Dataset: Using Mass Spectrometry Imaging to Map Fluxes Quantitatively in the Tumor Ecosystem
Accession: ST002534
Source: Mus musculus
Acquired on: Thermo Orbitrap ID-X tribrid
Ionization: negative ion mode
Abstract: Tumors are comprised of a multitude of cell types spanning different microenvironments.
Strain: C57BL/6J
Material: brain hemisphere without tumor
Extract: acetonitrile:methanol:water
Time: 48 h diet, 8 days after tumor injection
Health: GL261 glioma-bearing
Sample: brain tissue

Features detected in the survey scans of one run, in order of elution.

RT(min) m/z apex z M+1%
6.28 181.045 2.2e4 - -
6.28 412.199 2.0e4 - -
6.28 93.001 1.8e4 - -
6.28 128.035 1.6e4 - -
6.28 103.059 1.5e4 - -
6.28 88.043 1.5e4 - -
6.28 180.042 1.4e4 - -
6.28 179.038 1.3e4 - -
6.28 411.195 1.3e4 - -
6.28 96.978 1.2e4 - -
6.28 798.189 1.0e4 - -
6.28 175.025 9.9e3 - -
6.28 665.112 9.5e3 - -
6.28 410.192 8.7e3 - -
6.28 105.936 8.1e3 - -
6.28 408.165 7.5e3 - -
6.28 178.035 7.4e3 - -
6.28 173.009 7.2e3 - -
6.28 125.899 6.7e3 - -
6.28 87.009 6.6e3 - -
6.28 670.132 6.3e3 - -
6.28 411.176 6.1e3 - -
6.28 121.041 5.8e3 - -
6.28 540.056 5.7e3 - -
6.28 671.135 5.5e3 - -
6.28 624.198 5.5e3 - -
6.28 159.030 5.5e3 - -
6.28 333.076 4.1e3 - -
6.28 127.897 3.5e3 - -
6.28 409.170 3.4e3 - -
6.28 803.207 2.9e3 - -
6.28 84.009 2.0e3 - -
6.31 191.067 2.3e4 - -
6.31 129.039 1.8e4 - -
6.31 152.064 1.4e4 - -
6.31 672.138 1.2e4 - -
6.31 102.056 1.1e4 - -
6.31 190.063 9.7e3 - -
6.31 172.042 6.5e3 - -
6.31 189.041 5.7e3 - -
